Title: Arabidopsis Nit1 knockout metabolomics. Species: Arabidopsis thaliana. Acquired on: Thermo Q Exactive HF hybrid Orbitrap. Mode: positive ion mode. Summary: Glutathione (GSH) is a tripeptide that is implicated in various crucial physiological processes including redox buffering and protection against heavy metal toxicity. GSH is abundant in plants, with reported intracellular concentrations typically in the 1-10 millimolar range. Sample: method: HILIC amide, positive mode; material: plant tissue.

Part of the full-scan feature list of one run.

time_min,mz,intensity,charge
5.02,282.1551,6.1e5,-
5.03,124.1122,1.3e6,-
5.03,464.1083,6.0e5,-
5.03,528.1806,4.8e6,1
5.04,355.1182,1.8e6,1
5.04,400.2368,1.4e6,-
5.04,124.0871,1.1e6,-
5.04,219.0655,7.4e5,-
5.04,474.2339,7.2e5,-
5.04,137.0599,6.9e5,-
5.05,88.0758,3.7e6,-
5.05,118.0653,2.2e6,-
5.05,104.1121,1.3e6,-
5.05,591.1483,7.6e5,1
5.06,399.2164,1.9e6,1
5.06,111.0918,1.2e6,-
5.06,459.1632,1.0e6,1
5.06,90.0551,6.5e5,-
5.07,142.0977,2.8e6,1
5.07,393.1349,1.9e6,1
5.07,84.0445,1.4e6,-
5.07,377.1608,1.3e6,1
5.07,600.2293,7.6e5,1
5.07,443.1893,6.5e5,1
5.07,125.0711,6.5e5,-
5.08,364.1719,4.3e6,1
5.08,466.2191,3.6e6,1
5.08,175.1153,1.2e6,1
5.08,449.1925,6.6e5,1
5.10,163.1330,2.2e6,-
5.10,214.1016,6.2e5,-
5.10,516.1806,1.3e6,-
5.11,112.0758,4.0e6,1
5.11,70.0653,2.5e6,-
5.11,116.0708,2.3e6,-
5.11,140.0707,2.0e6,-
5.11,287.0553,8.1e5,1
5.12,176.1106,2.6e6,1
5.12,83.0605,1.1e6,-
5.12,434.1169,9.7e5,1
5.13,196.0464,3.6e6,1
5.13,97.0762,6.7e5,-
5.13,160.0758,3.2e6,-
5.13,84.0446,1.3e6,-
5.13,500.1553,6.8e5,1
5.13,291.1818,6.3e5,1
5.14,458.2391,1.6e6,1
5.14,204.0878,1.6e6,1
5.14,270.1551,1.6e6,1
5.14,253.1286,1.0e6,-
5.14,422.1073,8.3e5,-
5.14,406.1334,6.2e5,-
5.15,464.1084,1.0e6,-
5.15,214.1004,6.8e5,-
5.15,216.0950,5.9e5,-
5.16,124.1123,2.4e6,1
5.16,481.1350,1.8e6,1
5.16,249.1160,5.8e5,-
5.17,423.1802,5.2e6,1
5.17,293.1169,2.1e6,1
5.17,117.0574,1.2e6,-
5.17,314.1813,7.8e5,-
5.18,542.2600,6.4e5,1
5.19,326.1238,8.8e5,1
5.19,437.0784,8.7e5,1
5.19,211.0605,6.9e5,-
5.20,457.2075,6.8e5,1
5.20,522.3559,6.4e5,-
5.20,191.1432,6.3e5,-
5.20,527.3334,6.1e5,1
5.21,214.1021,6.7e5,-
5.22,88.0758,3.5e6,-
5.22,272.1131,5.8e5,-
5.22,506.1664,3.4e6,1
5.22,343.0997,1.9e6,1
5.22,402.2491,6.4e5,-
5.22,525.3640,5.9e5,1
5.22,213.0366,5.5e5,-
5.23,341.1348,7.6e5,1
5.23,388.1608,6.6e5,-
5.23,298.1864,5.9e5,-
5.23,324.1082,5.7e5,-
5.23,275.1105,5.4e5,-
5.24,73.0649,1.5e6,-
5.24,97.0286,5.7e5,-
5.25,145.0498,9.3e5,-
5.25,85.0285,8.5e5,-
5.25,166.0726,5.4e5,-
5.26,479.0795,5.1e6,1
5.26,205.0433,5.0e6,1
5.26,117.0574,4.1e6,1
5.26,558.1912,3.3e6,1
5.26,153.1275,3.0e6,1
5.26,513.1329,2.8e6,1
5.26,177.0483,2.8e6,1
5.26,470.1452,2.3e6,1
5.26,319.1446,2.2e6,1
5.26,118.0653,2.2e6,-
5.26,202.1804,1.8e6,1
5.26,505.1823,1.8e6,1
5.26,458.2391,1.7e6,1
5.26,381.1120,1.6e6,1
5.26,147.0554,1.3e6,-
5.26,189.0483,1.2e6,1
5.26,99.7785,1.2e6,-
5.26,368.2283,1.1e6,1
5.26,145.0526,8.2e5,-
5.26,219.0590,7.8e5,-
5.26,99.7806,7.2e5,-
5.26,132.0446,6.3e5,-
5.26,144.0684,6.0e5,-
5.26,162.0373,5.8e5,-
5.26,508.1541,5.5e5,1
5.26,289.1340,5.4e5,-
5.27,518.3248,4.4e6,1
5.27,448.1818,3.4e6,1
5.28,259.1234,6.9e5,-
5.29,269.1023,3.2e6,1
5.29,195.0654,6.0e5,-
5.29,177.0547,6.0e5,-
5.29,520.3407,3.5e6,-
5.29,324.1480,3.4e6,1
5.29,421.1315,7.6e5,-
5.29,428.1602,5.6e5,-
5.31,507.2725,1.5e6,1
5.31,489.2618,8.8e5,1
5.32,208.0827,4.4e6,1
5.32,332.1642,7.3e5,1
5.32,190.0720,6.5e5,-
5.32,467.1191,6.3e5,-
5.33,370.1358,3.8e6,1
5.33,84.0445,1.3e6,-
5.33,519.3287,1.3e6,-
5.33,68.1297,1.2e6,-
5.33,110.0966,6.6e5,-
5.33,522.3563,5.4e5,-
5.33,416.1379,1.8e6,1
5.33,254.0848,1.7e6,1
5.33,66.1156,1.4e6,-
5.33,132.0479,1.4e6,-
5.33,538.1650,1.1e6,1
5.33,84.1261,8.5e5,-
5.35,367.0795,1.1e6,1
5.36,520.3407,2.5e6,1
5.36,88.0507,1.7e6,-
5.36,464.2133,9.1e5,1
5.36,131.0640,6.1e5,-
5.36,469.1685,5.7e5,1
5.36,129.1024,2.3e6,-
5.36,92.0370,1.1e6,-
5.36,485.1428,9.4e5,1
5.36,528.1807,8.0e5,1
5.37,496.3405,3.3e6,1
5.37,303.1055,2.0e6,-
5.37,319.0795,1.3e6,-
5.37,127.0729,9.4e5,-
5.37,373.2338,6.1e5,1
5.38,88.0758,4.2e6,-
5.38,298.1501,1.7e6,1
5.38,507.2725,1.1e6,1
5.38,489.2620,5.7e5,1
5.39,99.0555,1.6e6,-
5.39,81.0449,6.1e5,-
5.39,214.0804,5.7e5,-
5.40,134.0813,1.7e6,-
5.40,214.1012,5.5e5,-
5.40,310.1476,3.7e6,1
5.40,84.0445,1.3e6,-
5.40,127.1231,1.1e6,-
5.40,382.2077,6.6e5,1
5.41,146.0830,1.7e6,-
5.41,133.0721,6.7e5,-
5.41,473.1530,5.7e5,-
5.42,220.1083,1.1e6,1
5.42,77.0390,5.7e5,-
5.43,61.0400,1.4e6,-
5.43,305.1170,7.8e5,-
5.43,366.1275,7.2e5,1
5.43,118.0323,1.9e6,-
5.43,518.3248,1.8e6,-
5.43,191.0487,1.4e6,-
5.44,104.1071,3.2e6,-
5.44,103.0544,1.4e6,-
5.45,366.1778,1.3e6,1
5.46,118.0322,3.6e6,-
5.46,402.1222,3.3e6,1
5.46,240.0692,3.1e6,1
5.46,118.0653,2.9e6,1
5.46,127.1231,2.6e6,-
5.46,341.1634,2.2e6,1
5.46,270.1551,2.1e6,1
5.46,357.1044,1.6e6,-
5.46,807.3457,1.5e6,1
5.46,234.1240,9.7e5,-
5.46,376.1610,7.0e5,-
5.46,119.5404,5.7e5,-
5.46,499.1057,5.6e5,-
5.46,102.0551,5.5e5,-
5.46,179.1102,5.3e6,1
5.46,703.1490,2.8e6,1
5.46,719.1231,2.2e6,1
5.46,253.1285,1.6e6,1
5.46,556.2397,1.2e6,1
5.46,488.1406,7.4e5,-
5.47,385.1246,3.1e6,1
5.47,279.1199,1.8e6,1
5.47,552.2083,1.4e6,1
5.47,531.1288,1.3e6,1
5.47,126.0664,1.2e6,-
5.47,397.1649,7.7e5,1
5.47,460.1455,6.4e5,-
5.47,72.0809,6.0e5,-
5.48,399.1402,5.0e6,1
5.48,698.1938,4.6e6,1
5.48,130.0501,4.4e6,-
5.48,89.5265,2.9e6,-
5.48,91.0544,2.1e6,-
5.48,458.2393,8.8e5,-
5.48,209.0700,7.3e5,-
5.48,207.0540,7.0e5,-
5.48,414.1620,6.6e5,-
5.48,207.0567,6.5e5,-
5.48,736.3181,5.5e5,1
5.49,307.1768,2.4e6,1
5.49,130.0653,2.1e6,1
5.49,478.2930,5.5e5,-
5.49,441.1002,1.0e6,-
5.50,105.0701,8.4e5,-
5.50,103.0544,8.1e5,-
5.51,96.0809,4.3e6,-
5.51,175.0392,3.2e6,1
5.51,340.0793,3.1e6,-
5.51,147.0442,2.9e6,-
5.51,453.1036,2.8e6,1
5.51,358.1400,2.2e6,-
5.51,89.5283,1.9e6,-
5.51,119.0493,1.5e6,-
5.51,436.0768,1.3e6,-
5.51,225.0760,1.2e6,-
5.51,145.0497,5.9e5,-
5.51,174.0553,5.9e5,-
5.51,394.0762,5.8e5,-
5.51,117.0733,5.7e5,-
5.51,378.1025,5.4e5,-
5.52,156.1133,2.3e6,-
5.52,229.1073,6.6e5,-
5.52,74.0714,3.8e6,-
5.53,148.0792,4.0e6,1
5.53,158.0814,3.7e6,-
5.53,310.1324,1.4e6,-
5.53,395.1312,1.0e6,-
5.53,191.1432,7.5e5,-
5.53,358.0800,5.6e5,-
5.54,84.0809,3.4e6,1
5.54,647.2719,1.3e6,1
5.54,467.2028,5.9e5,-
5.55,703.1491,3.4e6,1
5.55,719.1231,3.3e6,-
5.55,488.1407,8.7e5,1
5.55,440.1305,5.7e5,-
5.55,406.1713,1.3e6,1
5.55,427.1007,6.3e5,-
5.55,214.1010,5.8e5,-
5.56,74.0714,3.8e6,-
5.57,104.1072,2.0e6,-
5.57,720.1268,1.1e6,-
5.57,235.1003,1.0e6,-
5.58,163.1330,2.1e6,-
5.59,130.0977,2.2e6,1
5.60,102.1279,2.7e6,-
5.61,84.0446,1.4e6,-
5.61,69.2900,1.0e6,-
5.61,145.0498,7.6e5,-
5.61,69.2912,6.3e5,-
5.62,287.1105,2.9e6,1
5.62,229.1074,9.8e5,1
5.62,303.0845,2.0e6,1
5.63,368.1920,3.3e6,1
5.63,129.1024,2.4e6,-
5.63,389.1214,8.0e5,1
5.63,373.1474,7.0e5,-
5.63,561.1949,6.7e5,1
5.64,556.2398,1.5e6,1
5.64,577.1692,7.3e5,1
5.64,515.2245,5.8e5,1
5.65,190.0977,1.1e6,1
5.65,517.2037,9.9e5,1
5.65,584.2346,5.8e5,1
5.67,268.1041,8.9e5,-
5.67,430.1570,8.2e5,1
5.68,223.0942,1.2e6,-
5.68,452.1303,7.1e5,1
5.69,466.2936,5.2e6,1
5.69,495.1633,1.3e6,1
5.69,511.1585,8.0e5,-
5.69,115.0868,5.5e5,-
5.69,479.1897,1.1e6,-
5.69,388.1613,9.6e5,1
5.69,527.1383,7.4e5,-
5.69,490.2291,6.7e5,1
5.70,120.1021,2.4e6,1
5.70,103.0616,1.0e6,-
5.70,191.1432,8.6e5,1
5.70,208.0641,7.3e5,-
5.70,439.1972,5.7e5,-
5.71,158.0814,3.6e6,-
5.71,414.1402,1.3e6,1
5.71,516.1806,6.0e5,1
5.71,522.1824,5.7e5,-
5.72,118.0653,1.9e6,-
5.72,163.0397,9.3e5,-
5.72,114.0664,5.7e5,-
5.72,147.0764,1.9e6,-
5.72,214.1022,6.6e5,-
5.74,163.0401,3.2e6,-
5.74,82.0652,2.1e6,1
5.74,294.1009,1.5e6,1
5.74,87.0265,1.3e6,-
5.74,212.0591,1.1e6,-
5.74,85.5241,9.8e5,-
5.74,398.2027,8.6e5,-
5.74,454.2291,8.0e5,1
5.74,85.5258,6.7e5,-
5.74,128.0530,6.2e5,-
5.74,439.0879,6.1e5,-
5.74,99.0264,5.4e5,-
5.75,616.0865,4.6e6,1
5.75,114.0374,3.8e6,1
5.75,422.0613,2.6e6,1
5.75,457.2075,2.2e6,1
5.75,309.0830,1.4e6,-
5.75,504.1576,1.3e6,1
5.75,130.0687,1.3e6,-
5.75,160.0759,1.3e6,-
5.75,81.0216,1.0e6,-
5.75,178.0358,9.3e5,-
5.75,92.0371,8.7e5,-
5.75,340.0793,8.2e5,-
5.75,291.0724,8.0e5,-
5.75,404.0506,7.9e5,-
5.75,103.0577,7.2e5,-
5.75,81.0231,6.9e5,-
5.75,456.1145,6.1e5,-
5.75,209.1540,6.0e5,-
5.76,272.1132,4.2e6,1
5.77,88.0758,4.0e6,-
5.77,113.0711,2.1e6,-
5.77,275.1427,1.5e6,1
5.78,102.1279,2.2e6,-
5.78,119.0527,9.1e5,-
5.79,156.1134,4.0e6,-
5.79,137.0269,3.7e6,1
5.79,119.0164,1.0e6,-
5.79,133.0801,7.4e5,-
5.79,388.1465,2.9e6,1
5.79,366.1764,2.6e6,1
5.79,181.0354,1.4e6,-
5.79,401.1416,1.4e6,-
5.79,365.0705,1.0e6,1
5.80,147.0476,4.8e6,1
5.80,573.4886,4.0e6,1
5.80,404.1557,3.9e6,1
5.80,575.5045,3.4e6,1
5.80,225.0760,2.2e6,1
5.80,850.5450,1.7e6,1
5.80,387.1261,1.7e6,1
5.80,852.5596,1.5e6,1
5.80,381.0443,1.0e6,1
5.80,833.5188,8.5e5,1
5.80,835.5333,7.9e5,1
5.81,334.1557,8.1e5,1
5.81,470.2868,7.6e5,1
5.82,631.2772,1.7e6,1
5.83,118.0653,1.9e6,-
5.83,355.1183,9.8e5,1
5.83,499.1693,6.5e5,-
5.83,403.1178,5.7e5,1
5.83,88.0759,4.1e6,-
5.83,500.1769,1.5e6,1
5.83,338.1240,1.4e6,1
5.83,152.0742,1.3e6,-
5.83,226.1078,8.0e5,1
5.84,161.0923,3.0e6,1
5.84,538.1320,2.9e6,1
5.84,522.1592,1.4e6,1
5.84,144.0658,1.1e6,-
5.84,312.1082,8.9e5,1
5.84,130.0654,6.8e5,-
5.84,112.0507,6.1e5,-
5.85,61.0400,1.2e6,-
5.85,380.0981,6.3e5,-
5.86,116.0708,8.0e5,-
5.86,339.0717,6.4e5,-
5.87,102.1279,2.2e6,-
5.88,134.0636,9.9e5,-
5.89,172.0971,1.0e6,1
5.90,60.0560,6.9e5,-
5.90,265.1776,6.4e5,1
5.90,310.0782,6.0e5,-
5.91,433.1136,1.9e6,1
